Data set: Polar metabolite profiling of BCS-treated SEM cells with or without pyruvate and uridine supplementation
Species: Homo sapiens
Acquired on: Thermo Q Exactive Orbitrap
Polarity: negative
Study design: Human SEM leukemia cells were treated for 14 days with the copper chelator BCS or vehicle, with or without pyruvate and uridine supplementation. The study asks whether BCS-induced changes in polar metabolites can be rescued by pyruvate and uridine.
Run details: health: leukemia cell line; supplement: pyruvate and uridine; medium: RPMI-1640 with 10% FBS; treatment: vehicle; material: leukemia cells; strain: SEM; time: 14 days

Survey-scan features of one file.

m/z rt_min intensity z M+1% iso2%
259.046 3.22 5.7e4 - - -
212.002 3.22 5.5e4 - - -
224.028 3.22 5.3e4 - - -
287.997 3.24 8.0e4 - - -
256.046 3.25 1.0e6 - - -
378.988 3.25 4.4e5 1 20 -
128.035 3.25 1.8e5 - - -
131.035 3.25 1.2e5 - - -
170.991 3.25 9.5e4 - - -
257.030 3.25 7.2e4 - - -
452.967 3.25 6.3e4 - - -
265.163 3.25 5.4e4 - - -
458.963 3.27 6.4e4 - - -
186.114 3.27 3.3e5 - - -
672.910 3.27 1.1e5 1 35 25
115.004 3.27 1.0e5 - - -
154.015 3.27 9.9e4 - - -
694.894 3.27 8.7e4 1 48 -
100.985 3.27 8.3e4 - - -
146.025 3.27 6.4e4 - - -
373.063 3.27 6.3e4 - - -
225.149 3.27 5.8e4 - - -
148.988 3.30 2.7e5 - - -
179.055 3.30 2.2e5 - - -
149.001 3.30 2.0e5 - - -
426.710 3.30 1.1e5 - - -
187.098 3.30 1.0e5 - - -
153.975 3.30 9.4e4 - - -
505.996 3.30 9.4e4 - - -
103.040 3.30 7.3e4 - - -
450.915 3.30 6.0e4 - - -
280.983 3.30 5.3e4 - - -
458.857 3.32 6.9e4 - - -
170.009 3.32 4.5e5 - - -
204.981 3.32 2.4e5 - - -
462.901 3.32 2.4e5 - - -
290.979 3.32 2.3e5 1 22 -
238.072 3.32 2.1e5 - - -
71.014 3.32 1.5e5 - - -
201.113 3.32 1.2e5 - - -
255.062 3.32 1.2e5 - - -
288.015 3.32 8.0e4 - - -
142.963 3.35 8.5e5 - - -
167.994 3.35 2.6e5 - - -
135.002 3.35 2.2e5 - - -
147.030 3.35 1.7e5 - - -
184.952 3.35 1.6e5 - - -
149.042 3.35 1.5e5 - - -
348.980 3.35 1.2e5 - - -
398.996 3.35 9.8e4 - - -
449.922 3.35 8.5e4 - - -
248.080 3.35 6.8e4 - - -
322.981 3.37 1.9e5 1 14 -
396.998 3.37 1.2e6 - - -
135.030 3.37 5.1e5 - - -
148.988 3.37 2.9e5 - - -
379.007 3.37 2.3e5 - - -
584.909 3.37 1.3e5 - - -
908.840 3.37 1.2e5 - - -
109.987 3.37 1.2e5 - - -
265.147 3.37 1.2e5 - - -
282.252 3.37 8.3e4 - - -
137.997 3.37 7.4e4 - - -
262.918 3.37 6.0e4 - - -
276.981 3.37 5.8e4 - - -
248.973 3.40 6.5e5 - - -
122.007 3.40 6.5e5 - - -
552.934 3.40 3.9e5 1 14 20
149.994 3.40 3.2e5 - - -
179.003 3.40 1.8e5 - - -
93.019 3.40 9.9e4 - - -
179.000 3.42 4.8e5 - - -
161.009 3.42 3.0e5 - - -
133.994 3.42 2.7e5 - - -
153.988 3.42 2.7e5 - - -
426.704 3.42 2.4e5 - - -
877.871 3.42 2.3e5 - - -
178.929 3.42 2.0e5 - - -
298.048 3.42 1.7e5 - - -
173.082 3.42 1.1e5 - - -
185.026 3.42 9.2e4 - - -
277.181 3.42 7.8e4 - - -
239.129 3.42 7.4e4 - - -
301.995 3.42 6.7e4 - - -
398.002 3.44 1.9e5 - - -
152.971 3.45 1.2e6 - - -
87.045 3.45 4.9e5 - - -
448.920 3.45 3.1e5 - - -
94.996 3.45 2.5e5 - - -
152.982 3.45 2.2e5 - - -
199.948 3.45 1.6e5 - - -
261.149 3.45 1.4e5 - - -
307.961 3.45 8.6e4 - - -
504.915 3.45 6.9e4 - - -
876.869 3.47 5.5e5 - - -
184.952 3.47 2.6e5 - - -
886.858 3.47 2.3e5 - - -
110.025 3.47 1.7e5 - - -
145.051 3.47 1.5e5 - - -
149.009 3.47 1.4e5 - - -
96.977 3.47 1.0e5 - - -
282.252 3.47 8.5e4 - - -
372.066 3.47 5.5e4 - - -
168.966 3.49 4.1e5 - - -
178.984 3.49 3.9e5 - - -
124.987 3.49 3.5e5 - - -
74.991 3.49 2.9e5 - - -
431.933 3.49 2.5e5 - - -
404.930 3.49 2.3e5 - - -
143.966 3.49 1.5e5 - - -
151.005 3.49 1.2e5 - - -
185.029 3.49 1.2e5 - - -
464.892 3.49 8.5e4 - - -
854.888 3.52 1.2e6 - - -
520.963 3.52 4.7e5 1 19 -
856.885 3.52 4.5e5 - - -
179.000 3.52 4.2e5 - - -
220.018 3.52 3.9e5 - - -
80.965 3.52 3.2e5 - - -
154.015 3.52 2.3e5 - - -
878.865 3.52 1.9e5 - - -
169.008 3.52 1.6e5 - - -
128.035 3.52 1.2e5 - - -
105.022 3.52 1.1e5 - - -
269.213 3.52 6.1e4 - - -
428.873 3.54 1.1e5 - - -
274.984 3.54 6.0e5 - - -
260.923 3.54 4.6e5 - - -
184.970 3.54 3.6e5 - - -
106.996 3.54 2.5e5 - - -
400.949 3.54 1.6e5 - - -
80.980 3.54 1.5e5 - - -
135.056 3.54 1.5e5 - - -
83.991 3.54 1.0e5 - - -
269.049 3.56 1.0e5 - - -
426.967 3.57 1.1e6 - - -
151.963 3.57 8.1e5 - - -
340.953 3.57 5.8e5 1 14 -
139.989 3.57 5.2e5 - - -
855.891 3.57 4.3e5 - - -
153.988 3.57 3.1e5 - - -
92.014 3.57 2.8e5 - - -
141.955 3.57 2.8e5 - - -
190.970 3.57 2.5e5 - - -
144.959 3.57 1.9e5 - - -
308.960 3.57 1.7e5 - - -
137.036 3.57 1.6e5 - - -
216.933 3.59 4.2e5 - - -
220.179 3.59 3.3e5 - - -
367.971 3.59 3.2e5 - - -
76.970 3.59 2.7e5 - - -
93.034 3.59 2.4e5 - - -
191.020 3.59 2.4e5 - - -
154.996 3.59 2.2e5 - - -
167.958 3.59 2.1e5 - - -
199.948 3.59 2.0e5 - - -
125.997 3.59 1.9e5 - - -
184.894 3.59 1.8e5 - - -
149.991 3.59 1.7e5 - - -
179.056 3.59 1.7e5 - - -
188.952 3.59 1.6e5 - - -
426.998 3.61 7.7e5 - - -
426.907 3.62 1.3e6 - - -
200.956 3.62 5.1e5 - - -
293.952 3.62 2.4e5 - - -
230.962 3.62 2.3e5 - - -
152.939 3.62 1.7e5 - - -
122.025 3.62 1.3e5 - - -
224.978 3.64 3.6e5 - - -
113.960 3.64 3.1e5 - - -
166.985 3.64 3.0e5 - - -
294.960 3.67 1.2e6 - - -
111.009 3.67 1.1e6 - - -
430.929 3.67 1.0e6 - - -
106.995 3.67 7.5e5 - - -
366.978 3.67 6.1e5 - - -
94.996 3.67 5.6e5 - - -
138.002 3.67 5.6e5 - - -
187.960 3.67 5.4e5 - - -
209.003 3.67 4.9e5 - - -
73.029 3.67 4.3e5 - - -
108.975 3.67 3.5e5 - - -
87.009 3.67 2.6e5 - - -
414.918 3.67 2.1e5 - - -
427.169 3.68 3.9e5 - - -
101.024 3.69 1.1e6 - - -
185.960 3.69 9.6e5 - - -
155.976 3.69 8.2e5 - - -
339.961 3.69 7.2e5 - - -
122.007 3.69 5.8e5 - - -
106.736 3.69 4.2e5 - - -
139.963 3.69 3.7e5 - - -
290.957 3.69 2.9e5 - - -
619.961 3.69 2.3e5 - - -
152.983 3.71 7.7e5 - - -
153.988 3.71 6.6e5 - - -
229.954 3.71 4.7e5 - - -
239.060 3.71 3.5e5 - - -
212.965 3.71 3.4e5 - - -
87.996 3.71 3.3e5 - - -
231.954 3.71 2.9e5 - - -
156.966 3.74 6.5e5 - - -
127.971 3.74 5.3e5 - - -
150.986 3.74 2.8e5 - - -
258.097 3.76 4.2e5 - - -
257.869 3.76 1.1e6 - - -
293.967 3.76 1.1e6 - - -
136.004 3.76 1.0e6 - - -
114.968 3.76 9.2e5 - - -
812.924 3.76 7.7e5 - - -
99.009 3.76 6.5e5 - - -
189.991 3.76 5.3e5 - - -
122.994 3.76 4.0e5 - - -
106.996 3.79 9.9e5 - - -
261.958 3.79 7.6e5 - - -
394.743 3.81 7.6e5 - - -
230.947 3.81 1.1e6 - - -
199.991 3.81 5.1e5 - - -
139.023 3.81 5.1e5 - - -
275.013 3.81 3.5e5 - - -
167.988 3.84 4.4e5 - - -
394.772 3.86 7.6e5 - - -
257.879 3.86 5.6e5 - - -
257.864 3.86 4.4e5 - - -
87.996 3.86 8.5e5 - - -
212.017 3.86 6.9e5 - - -
82.996 3.86 6.1e5 - - -
307.128 3.86 4.9e5 - - -
197.481 3.86 4.7e5 - - -
384.943 3.86 4.3e5 - - -
153.988 3.89 1.0e6 - - -
206.990 3.91 9.7e5 - - -
176.984 3.91 6.5e5 - - -
353.975 3.91 5.1e5 - - -
151.994 3.93 8.5e5 - - -
618.957 3.95 7.5e5 - - -
416.947 3.95 6.6e5 - - -
243.985 3.96 7.7e5 - - -
205.974 3.96 7.2e5 - - -
167.988 4.01 6.0e5 - - -
128.964 4.03 1.1e6 - - -
395.926 4.05 8.4e5 - - -
174.002 4.06 1.1e6 - - -
189.992 4.06 1.0e6 - - -
214.995 4.06 6.9e5 - - -
164.018 4.08 9.7e5 - - -
261.990 4.08 9.5e5 - - -
197.977 4.08 8.8e5 - - -
258.100 4.08 8.5e5 - - -
364.991 4.08 7.4e5 - - -
260.013 4.10 5.8e5 - - -
198.985 4.13 1.0e6 - - -
188.984 4.13 9.4e5 - - -
243.988 4.13 6.5e5 - - -
303.957 4.15 5.8e5 - - -
243.985 4.15 1.1e6 - - -
154.993 4.15 8.6e5 - - -
140.990 4.15 8.3e5 - - -
258.026 4.18 9.8e5 - - -
88.106 4.18 8.9e5 - - -
394.742 4.20 1.2e6 - - -
229.998 4.20 1.1e6 - - -
197.481 4.20 1.1e6 - - -
305.978 4.20 1.0e6 - - -
257.864 4.22 1.1e6 - - -
367.007 4.23 8.6e5 - - -
353.975 4.23 8.5e5 - - -
812.924 4.25 1.2e6 - - -
173.006 4.25 1.1e6 - - -
188.984 4.28 1.1e6 - - -
164.017 4.28 9.7e5 - - -
352.981 4.30 1.3e6 - - -
335.016 4.33 8.1e5 - - -
180.988 4.33 7.3e5 - - -
306.842 4.34 6.8e5 - - -
228.008 4.35 1.2e6 - - -
214.995 4.35 1.2e6 - - -
149.997 4.35 1.1e6 - - -
108.003 4.35 1.0e6 - - -
179.995 4.37 1.0e6 - - -
303.957 4.39 6.2e5 - - -
198.986 4.42 1.3e6 - - -
167.988 4.42 9.8e5 - - -
382.966 4.42 8.6e5 - - -
367.007 4.42 8.3e5 - - -
812.922 4.45 1.2e6 - - -
82.996 4.45 7.7e5 - - -
199.991 4.47 1.1e6 - - -
126.986 4.50 8.5e5 - - -
78.905 4.52 1.2e6 - - -
168.045 4.55 1.1e6 - - -
139.029 4.57 8.7e5 - - -
260.969 4.59 9.6e5 - - -
138.942 4.62 1.0e6 - - -
335.016 4.64 8.7e5 - - -
258.027 4.67 1.2e6 - - -
353.974 4.69 1.2e6 - - -
167.988 4.72 1.2e6 - - -
307.128 4.77 9.3e5 - - -
151.994 4.79 1.1e6 - - -
108.003 4.79 1.0e6 - - -
306.842 4.79 8.2e5 - - -
263.974 4.81 6.6e5 - - -
139.029 4.81 1.0e6 - - -
198.986 4.84 1.0e6 - - -
306.842 4.98 1.0e6 - - -
138.942 5.01 1.2e6 - - -
176.984 5.03 1.2e6 - - -
286.971 5.03 1.0e6 - - -
275.013 5.06 1.0e6 - - -
263.973 5.06 7.7e5 - - -
353.975 5.16 9.4e5 - - -
241.974 5.23 1.2e6 - - -
307.127 5.23 9.9e5 - - -
275.013 5.23 8.0e5 - - -
335.016 5.25 1.1e6 - - -
307.015 5.27 1.1e6 - - -
246.985 5.28 1.1e6 - - -
259.094 5.28 7.4e5 - - -
399.960 5.30 8.5e5 - - -
278.996 5.30 5.0e5 - - -
395.757 5.32 1.1e6 - - -
303.957 5.37 8.7e5 - - -
243.989 5.37 1.2e6 - - -
306.844 5.47 1.3e6 - - -
307.128 5.52 1.2e6 - - -
139.029 5.52 1.1e6 - - -
98.994 5.52 8.9e5 - - -
241.974 5.59 1.2e6 - - -
229.998 5.64 9.9e5 - - -
246.985 5.69 8.7e5 - - -
228.997 5.69 7.5e5 - - -
307.129 5.69 6.8e5 - - -
120.999 5.72 1.1e6 - - -
170.019 5.72 8.0e5 - - -
594.978 5.76 8.2e5 - - -
293.175 5.76 6.4e5 - - -
593.981 5.76 4.7e5 - - -
299.034 5.76 3.1e5 - - -
379.978 5.79 1.1e6 - - -
812.924 5.79 1.1e6 - - -
122.025 5.79 5.8e5 - - -
297.047 5.79 4.2e5 - - -
369.003 5.79 3.9e5 - - -
93.034 5.79 3.6e5 - - -
395.185 5.79 3.3e5 - - -
395.757 5.79 1.6e5 - - -
230.019 5.79 1.6e5 - - -
286.919 5.81 6.3e5 - - -
123.015 5.81 1.3e6 - - -
182.999 5.81 1.2e6 - - -
165.997 5.81 7.0e5 - - -
178.992 5.81 5.6e5 - - -
378.970 5.81 3.8e5 - - -
166.054 5.81 3.4e5 - - -
325.185 5.81 3.2e5 - - -
166.015 5.81 2.8e5 - - -
226.018 5.81 2.7e5 - - -
246.005 5.81 1.9e5 - - -
249.150 5.81 1.7e5 - - -
586.992 5.83 1.1e6 1 29 -
273.999 5.83 8.1e5 - - -
283.264 5.84 1.3e6 - - -
183.987 5.84 5.5e5 - - -
288.917 5.84 3.1e5 - - -
371.066 5.84 1.8e5 - - -
626.955 5.84 1.2e5 - - -
275.996 5.88 1.0e5 - - -
269.024 5.88 6.4e4 - - -
139.989 5.89 9.0e5 - - -
153.992 5.89 5.7e5 - - -
368.010 5.89 4.3e5 - - -
223.028 5.89 4.1e5 - - -
169.000 5.89 3.0e5 - - -
87.996 5.89 2.9e5 - - -
198.986 5.89 2.7e5 - - -
278.012 5.89 2.5e5 - - -
213.186 5.89 2.2e5 - - -
200.010 5.89 1.5e5 - - -
185.118 5.89 1.4e5 - - -
87.009 5.91 3.8e5 - - -
152.985 5.91 2.4e5 - - -
277.944 5.91 1.3e5 - - -
563.007 5.91 1.3e5 - - -
258.088 5.91 1.1e5 - - -
258.010 5.93 2.0e5 - - -
395.065 5.93 1.2e5 - - -
306.949 5.93 1.0e5 - - -
761.971 5.94 3.9e5 - - -
123.009 5.94 3.0e5 - - -
122.007 5.94 1.5e5 - - -
74.991 5.94 1.3e5 - - -
84.444 5.94 9.9e4 - - -
232.007 5.94 6.4e4 - - -
242.176 5.96 1.3e5 - - -
171.103 5.96 4.0e5 - - -
84.332 5.96 2.7e5 - - -
161.036 5.96 2.3e5 - - -
271.035 5.96 1.8e5 - - -
214.009 5.96 1.8e5 - - -
